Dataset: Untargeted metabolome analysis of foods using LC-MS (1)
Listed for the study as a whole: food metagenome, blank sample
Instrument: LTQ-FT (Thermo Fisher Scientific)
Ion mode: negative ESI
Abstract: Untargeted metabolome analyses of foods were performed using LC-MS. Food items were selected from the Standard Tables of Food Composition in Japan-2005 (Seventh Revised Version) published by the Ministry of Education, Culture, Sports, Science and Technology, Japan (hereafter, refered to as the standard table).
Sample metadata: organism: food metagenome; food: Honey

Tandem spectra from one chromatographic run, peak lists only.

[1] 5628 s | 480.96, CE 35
peakList = [
    (168.89,32),
    (219.08,23),
    (280.97,100),
    (331.04,77),
    (434.45,6),
    (435.20,14),
    (437.36,12),
    (445.19,4),
    (449.49,5),
    (462.16,8),
    (463.29,32)
]

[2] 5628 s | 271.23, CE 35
peakList = [
    (93.00,6),
    (115.16,5),
    (169.10,6),
    (180.89,4),
    (185.31,4),
    (207.02,4),
    (209.27,4),
    (212.12,6),
    (225.27,97),
    (227.14,16),
    (229.18,5),
    (235.17,10),
    (241.14,7),
    (251.24,16),
    (253.15,100),
    (255.14,13),
    (256.10,5)
]

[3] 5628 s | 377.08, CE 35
peakList = [
    (115.05,6),
    (143.14,6),
    (161.04,49),
    (178.89,97),
    (196.99,5),
    (219.05,4),
    (220.96,12),
    (254.41,6),
    (262.95,25),
    (297.47,4),
    (323.06,5),
    (332.29,4),
    (341.03,100),
    (358.94,43),
    (360.10,14)
]

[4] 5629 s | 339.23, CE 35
peakList = [
    (183.09,100),
    (183.93,11),
    (239.28,5),
    (271.34,17),
    (275.36,6),
    (293.19,6),
    (295.28,13),
    (311.46,7),
    (321.26,94),
    (323.23,12),
    (339.29,7)
]

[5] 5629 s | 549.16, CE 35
peakList = [
    (435.23,7),
    (461.33,4),
    (500.76,6),
    (503.27,100),
    (504.91,8),
    (512.99,8),
    (517.99,6),
    (530.99,9),
    (541.28,4)
]

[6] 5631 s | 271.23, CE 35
peakList = [
    (197.37,6),
    (202.91,5),
    (209.04,17),
    (211.15,25),
    (225.24,65),
    (227.06,39),
    (228.13,5),
    (235.30,20),
    (241.43,10),
    (253.11,100),
    (254.98,17)
]

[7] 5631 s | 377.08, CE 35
peakList = [
    (112.79,19),
    (143.10,11),
    (154.99,5),
    (161.11,48),
    (178.91,100),
    (221.17,24),
    (250.79,5),
    (263.16,24),
    (292.78,5),
    (318.23,7),
    (322.95,5),
    (332.82,28),
    (333.85,13),
    (335.09,6),
    (340.99,86),
    (344.36,12),
    (346.81,5),
    (349.21,9),
    (357.12,5),
    (358.14,9),
    (359.32,40),
    (360.09,8)
]

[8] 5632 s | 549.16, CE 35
peakList = [
    (323.44,6),
    (374.52,4),
    (399.48,8),
    (435.13,6),
    (459.24,8),
    (481.10,8),
    (494.47,11),
    (495.72,6),
    (502.80,50),
    (503.40,100),
    (504.36,26),
    (505.24,23),
    (517.32,27),
    (519.82,5),
    (520.73,4),
    (530.48,33),
    (531.33,37),
    (532.34,15),
    (545.54,6)
]

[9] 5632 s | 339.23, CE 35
peakList = [
    (183.03,100),
    (183.93,11),
    (197.06,10),
    (271.29,20),
    (275.37,9),
    (276.66,9),
    (293.22,12),
    (295.25,15),
    (311.25,6),
    (321.23,98),
    (323.40,25),
    (339.28,7)
]

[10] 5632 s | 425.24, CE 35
peakList = [
    (137.22,7),
    (155.15,9),
    (243.10,10),
    (253.09,7),
    (264.17,18),
    (331.53,11),
    (339.38,25),
    (347.34,9),
    (353.10,13),
    (363.51,34),
    (366.51,12),
    (367.21,17),
    (371.53,10),
    (379.22,31),
    (380.56,13),
    (381.39,32),
    (395.29,22),
    (397.00,8),
    (407.34,100),
    (408.24,30),
    (409.35,13),
    (410.41,7)
]

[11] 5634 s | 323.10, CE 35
peakList = [
    (96.97,4),
    (100.93,28),
    (112.94,28),
    (118.91,6),
    (124.91,11),
    (130.94,4),
    (142.96,26),
    (160.96,100),
    (178.98,15),
    (203.14,12),
    (214.98,5),
    (221.04,12),
    (233.09,56),
    (234.94,7),
    (265.30,4),
    (275.18,10),
    (279.30,11),
    (305.16,62)
]

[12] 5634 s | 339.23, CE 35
peakList = [
    (169.71,8),
    (183.04,79),
    (196.94,4),
    (271.25,14),
    (277.34,5),
    (295.20,15),
    (311.28,4),
    (321.26,100),
    (322.13,7),
    (323.36,11),
    (339.33,11)
]

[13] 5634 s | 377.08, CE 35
peakList = [
    (112.89,4),
    (143.08,10),
    (160.95,57),
    (178.91,100),
    (192.00,6),
    (215.24,5),
    (220.98,8),
    (223.25,8),
    (250.98,11),
    (254.45,4),
    (257.15,9),
    (262.76,14),
    (280.88,10),
    (305.39,8),
    (323.26,5),
    (333.39,22),
    (341.12,54),
    (358.21,12),
    (359.28,38),
    (360.32,7)
]

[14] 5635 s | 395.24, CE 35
peakList = [
    (307.42,8),
    (323.41,4),
    (333.37,100),
    (351.34,47),
    (377.08,5)
]

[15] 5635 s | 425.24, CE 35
peakList = [
    (155.00,6),
    (169.08,8),
    (221.13,6),
    (301.34,5),
    (305.15,4),
    (327.13,7),
    (346.31,5),
    (346.96,9),
    (348.90,7),
    (353.01,14),
    (355.86,5),
    (363.75,12),
    (367.36,18),
    (379.54,9),
    (381.37,15),
    (382.37,6),
    (389.73,11),
    (395.53,5),
    (397.59,15),
    (402.65,7),
    (407.29,100)
]

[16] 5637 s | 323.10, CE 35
peakList = [
    (100.89,22),
    (112.96,33),
    (119.02,5),
    (124.98,7),
    (128.97,4),
    (142.99,26),
    (160.98,100),
    (167.02,8),
    (178.95,20),
    (196.95,7),
    (203.00,11),
    (221.07,13),
    (233.10,87),
    (235.09,11),
    (275.16,5),
    (279.17,15),
    (293.22,4),
    (305.19,82)
]

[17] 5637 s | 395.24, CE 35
peakList = [
    (307.40,13),
    (323.32,8),
    (333.36,100),
    (351.28,47),
    (377.19,8)
]

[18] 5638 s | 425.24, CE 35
peakList = [
    (154.72,13),
    (171.21,14),
    (173.25,8),
    (243.30,12),
    (287.92,8),
    (315.97,16),
    (321.34,8),
    (331.11,24),
    (357.46,11),
    (363.33,12),
    (366.81,32),
    (371.22,34),
    (379.25,54),
    (380.65,15),
    (381.34,94),
    (385.06,12),
    (389.40,13),
    (395.32,29),
    (397.43,25),
    (405.04,12),
    (407.25,100),
    (407.92,27)
]

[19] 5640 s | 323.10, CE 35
peakList = [
    (100.93,14),
    (112.96,30),
    (124.92,13),
    (143.02,39),
    (160.32,7),
    (160.95,89),
    (167.08,14),
    (178.91,23),
    (203.04,15),
    (221.05,9),
    (233.01,74),
    (250.91,5),
    (263.27,8),
    (277.28,6),
    (279.31,11),
    (293.25,8),
    (305.23,100)
]

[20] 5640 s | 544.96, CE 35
peakList = [
    (473.45,4),
    (481.15,100),
    (509.17,5),
    (526.23,6)
]

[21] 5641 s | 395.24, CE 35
peakList = [
    (307.31,9),
    (323.40,9),
    (333.31,100),
    (351.30,32),
    (377.13,4)
]

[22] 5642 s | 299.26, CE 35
peakList = [
    (115.04,6),
    (185.15,5),
    (199.21,6),
    (225.34,8),
    (227.24,19),
    (239.47,6),
    (253.36,33),
    (255.03,51),
    (263.08,16),
    (267.08,9),
    (271.02,7),
    (279.29,5),
    (280.24,10),
    (281.17,100),
    (283.19,17),
    (299.21,8)
]

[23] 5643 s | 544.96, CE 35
peakList = [
    (481.02,100),
    (500.15,12),
    (509.00,8),
    (526.20,8),
    (527.05,8)
]

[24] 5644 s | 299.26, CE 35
peakList = [
    (185.03,4),
    (199.31,5),
    (227.28,5),
    (231.12,5),
    (239.12,10),
    (251.20,4),
    (253.12,28),
    (254.61,15),
    (255.35,27),
    (256.96,7),
    (263.24,18),
    (267.07,8),
    (281.24,100),
    (283.32,12),
    (284.10,4)
]

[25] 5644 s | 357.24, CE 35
peakList = [
    (229.26,5),
    (263.38,8),
    (271.23,5),
    (285.22,5),
    (299.19,8),
    (323.34,5),
    (339.31,100),
    (341.25,23)
]

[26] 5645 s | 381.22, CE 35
peakList = [
    (293.36,13),
    (319.27,100),
    (337.27,54),
    (363.32,10)
]

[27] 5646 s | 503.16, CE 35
peakList = [
    (160.82,41),
    (178.95,43),
    (221.10,36),
    (263.30,8),
    (280.99,10),
    (323.14,100),
    (340.87,42),
    (352.62,9),
    (403.12,7),
    (413.05,14),
    (415.32,7),
    (430.49,8),
    (437.19,16),
    (440.39,13),
    (456.92,18),
    (459.38,15),
    (461.58,13),
    (467.21,12),
    (471.01,12),
    (484.33,14),
    (485.27,18),
    (486.16,13)
]

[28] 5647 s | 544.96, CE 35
peakList = [
    (409.42,4),
    (481.10,100),
    (500.28,5),
    (527.30,5)
]

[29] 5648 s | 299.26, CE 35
peakList = [
    (185.04,7),
    (195.10,5),
    (199.40,5),
    (208.96,9),
    (237.17,9),
    (253.18,41),
    (254.45,8),
    (255.41,25),
    (263.25,19),
    (281.22,100),
    (283.20,14),
    (284.20,7)
]

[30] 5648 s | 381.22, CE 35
peakList = [
    (293.30,14),
    (319.21,100),
    (337.34,45),
    (363.13,10)
]

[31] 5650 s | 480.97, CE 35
peakList = [
    (169.09,27),
    (218.97,21),
    (230.93,11),
    (280.98,100),
    (331.01,64),
    (392.23,4),
    (395.47,4),
    (413.30,5),
    (435.12,4),
    (449.31,7),
    (463.25,21)
]

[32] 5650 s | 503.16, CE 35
peakList = [
    (160.99,34),
    (178.92,57),
    (221.18,35),
    (262.90,66),
    (280.42,15),
    (281.19,28),
    (323.16,100),
    (341.36,12),
    (368.56,14),
    (371.37,11),
    (409.07,9),
    (413.20,28),
    (415.16,27),
    (424.40,14),
    (435.66,13),
    (441.63,7),
    (445.38,21),
    (458.53,38),
    (459.37,26),
    (484.08,22),
    (485.35,53),
    (487.59,8)
]

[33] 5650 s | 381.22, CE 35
peakList = [
    (293.37,16),
    (319.33,100),
    (337.27,46),
    (363.32,9)
]

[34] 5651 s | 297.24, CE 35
peakList = [
    (183.03,88),
    (184.10,17),
    (195.11,5),
    (197.05,12),
    (198.12,12),
    (225.19,5),
    (253.26,100),
    (262.07,5),
    (269.33,7),
    (279.31,69),
    (297.13,15)
]

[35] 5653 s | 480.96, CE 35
peakList = [
    (168.99,54),
    (219.00,30),
    (231.07,8),
    (281.11,96),
    (331.03,100),
    (437.16,5),
    (449.29,7),
    (462.25,13),
    (463.47,9)
]

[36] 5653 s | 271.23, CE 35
peakList = [
    (198.99,5),
    (225.27,38),
    (227.06,32),
    (235.25,10),
    (253.08,100),
    (255.07,8)
]

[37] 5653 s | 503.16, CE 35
peakList = [
    (160.93,42),
    (179.05,52),
    (184.99,7),
    (221.12,49),
    (262.64,15),
    (280.95,13),
    (313.17,11),
    (323.30,100),
    (341.23,13),
    (413.26,33),
    (430.60,9),
    (443.53,7),
    (445.30,17),
    (447.69,7),
    (458.68,15),
    (459.52,10),
    (465.49,8),
    (468.32,6),
    (474.91,6),
    (483.54,6),
    (484.97,62),
    (485.76,6)
]

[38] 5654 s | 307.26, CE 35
peakList = [
    (96.83,17),
    (112.89,17),
    (129.16,8),
    (145.10,15),
    (160.00,5),
    (167.22,5),
    (171.30,5),
    (179.24,8),
    (195.19,12),
    (199.27,9),
    (217.09,5),
    (223.18,7),
    (229.14,16),
    (239.57,6),
    (259.54,6),
    (261.02,7),
    (263.07,25),
    (271.45,38),
    (273.12,25),
    (287.16,7),
    (289.30,100),
    (291.35,16)
]

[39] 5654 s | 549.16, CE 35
peakList = [
    (209.20,5),
    (284.99,4),
    (297.40,5),
    (355.52,5),
    (437.37,4),
    (442.68,5),
    (443.56,12),
    (444.71,5),
    (484.45,5),
    (487.47,20),
    (503.24,100),
    (504.56,20),
    (505.64,16),
    (528.99,10),
    (530.36,9),
    (531.41,43)
]

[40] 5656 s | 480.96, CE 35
peakList = [
    (168.96,39),
    (218.98,27),
    (230.97,8),
    (281.08,100),
    (331.01,67),
    (345.60,5),
    (436.30,7),
    (462.21,5),
    (463.24,16),
    (464.52,4)
]

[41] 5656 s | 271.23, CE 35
peakList = [
    (209.29,8),
    (211.22,17),
    (225.30,37),
    (227.02,40),
    (229.11,4),
    (235.27,6),
    (239.33,6),
    (251.14,4),
    (253.14,100),
    (255.25,14)
]

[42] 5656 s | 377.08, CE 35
peakList = [
    (142.73,5),
    (161.13,22),
    (179.06,100),
    (214.97,7),
    (221.07,5),
    (250.91,8),
    (263.09,21),
    (280.75,7),
    (316.98,4),
    (322.70,8),
    (333.34,14),
    (335.10,6),
    (341.07,49),
    (345.12,8),
    (359.20,30),
    (360.14,8),
    (361.52,4)
]

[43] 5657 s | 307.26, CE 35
peakList = [
    (140.84,16),
    (171.85,8),
    (175.24,7),
    (187.08,8),
    (205.01,8),
    (207.24,7),
    (229.24,7),
    (231.91,20),
    (233.18,10),
    (239.25,18),
    (245.20,31),
    (249.10,16),
    (253.22,10),
    (261.50,33),
    (263.07,16),
    (264.28,18),
    (265.10,13),
    (271.00,33),
    (279.15,7),
    (289.14,100),
    (289.88,8),
    (307.22,10)
]

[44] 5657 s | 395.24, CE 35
peakList = [
    (308.28,10),
    (324.30,6),
    (334.26,100),
    (352.33,49)
]

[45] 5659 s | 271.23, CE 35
peakList = [
    (150.89,5),
    (157.02,5),
    (197.26,4),
    (209.16,30),
    (210.78,8),
    (225.24,60),
    (227.25,79),
    (228.10,12),
    (235.25,9),
    (243.14,12),
    (253.10,100),
    (255.15,26)
]

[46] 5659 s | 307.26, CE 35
peakList = [
    (108.78,4),
    (226.85,4),
    (234.81,4),
    (245.49,7),
    (251.30,7),
    (252.77,9),
    (260.95,6),
    (263.05,14),
    (271.26,5),
    (279.29,8),
    (287.35,6),
    (289.17,100)
]

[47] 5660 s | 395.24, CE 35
peakList = [
    (308.42,9),
    (324.34,12),
    (333.37,14),
    (334.30,100),
    (352.21,56)
]

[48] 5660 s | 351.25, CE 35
peakList = [
    (307.30,100)
]

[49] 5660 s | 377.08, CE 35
peakList = [
    (112.96,10),
    (143.02,7),
    (161.01,75),
    (178.91,100),
    (221.05,22),
    (239.25,5),
    (263.00,13),
    (281.04,13),
    (285.16,9),
    (286.94,4),
    (297.63,5),
    (315.17,21),
    (322.98,10),
    (333.28,48),
    (340.91,67),
    (344.43,15),
    (345.65,5),
    (346.84,5),
    (349.18,11),
    (358.38,14),
    (359.21,31),
    (359.91,9)
]

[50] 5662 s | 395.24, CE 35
peakList = [
    (307.40,13),
    (323.41,8),
    (333.29,100),
    (351.24,41)
]

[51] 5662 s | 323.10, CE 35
peakList = [
    (100.91,18),
    (112.99,17),
    (118.85,8),
    (125.08,6),
    (130.77,6),
    (142.95,14),
    (161.02,65),
    (179.10,10),
    (203.08,14),
    (221.01,9),
    (232.93,59),
    (235.33,6),
    (275.04,6),
    (278.68,4),
    (279.33,27),
    (293.17,4),
    (305.25,100)
]

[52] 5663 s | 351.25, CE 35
peakList = [
    (307.33,100)
]

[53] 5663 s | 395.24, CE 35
peakList = [
    (308.39,12),
    (324.40,12),
    (333.33,18),
    (334.32,100),
    (351.35,9),
    (352.27,47)
]

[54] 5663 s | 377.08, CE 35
peakList = [
    (118.97,7),
    (131.06,5),
    (142.86,9),
    (161.02,63),
    (179.01,100),
    (220.40,12),
    (221.17,20),
    (250.94,10),
    (251.99,5),
    (261.35,6),
    (263.16,22),
    (280.75,24),
    (290.31,7),
    (292.99,6),
    (297.54,7),
    (305.10,12),
    (315.33,17),
    (317.14,6),
    (333.35,24),
    (341.05,81),
    (358.62,25),
    (359.46,12)
]

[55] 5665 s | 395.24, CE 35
peakList = [
    (307.42,11),
    (323.46,8),
    (333.32,100),
    (351.27,48)
]

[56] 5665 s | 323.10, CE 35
peakList = [
    (100.74,8),
    (112.92,28),
    (119.02,7),
    (124.99,5),
    (142.84,16),
    (161.02,75),
    (179.03,16),
    (203.14,11),
    (221.02,11),
    (233.08,66),
    (235.14,6),
    (237.12,4),
    (245.24,4),
    (251.22,6),
    (252.24,4),
    (265.23,7),
    (275.05,9),
    (279.38,38),
    (287.21,9),
    (293.00,4),
    (295.30,5),
    (305.19,100)
]

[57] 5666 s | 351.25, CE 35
peakList = [
    (307.31,100)
]

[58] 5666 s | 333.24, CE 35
peakList = [
    (123.88,9),
    (271.20,4),
    (289.32,100),
    (315.26,7)
]

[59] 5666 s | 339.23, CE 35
peakList = [
    (170.01,9),
    (183.05,77),
    (184.04,8),
    (197.07,9),
    (271.26,16),
    (275.46,5),
    (293.24,4),
    (295.38,33),
    (321.27,100),
    (323.25,28),
    (339.31,5)
]

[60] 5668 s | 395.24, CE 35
peakList = [
    (307.34,11),
    (323.31,7),
    (333.29,100),
    (351.26,48)
]

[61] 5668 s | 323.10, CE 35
peakList = [
    (100.91,20),
    (112.96,19),
    (143.02,17),
    (160.97,66),
    (166.90,5),
    (179.05,6),
    (202.90,8),
    (211.05,4),
    (221.04,21),
    (233.13,51),
    (275.05,9),
    (279.42,21),
    (287.40,5),
    (293.18,5),
    (305.34,100)
]

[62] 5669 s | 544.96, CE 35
peakList = [
    (480.99,100),
    (500.57,4),
    (509.35,4),
    (526.55,4)
]

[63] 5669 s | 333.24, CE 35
peakList = [
    (124.03,8),
    (289.25,100),
    (315.30,4)
]
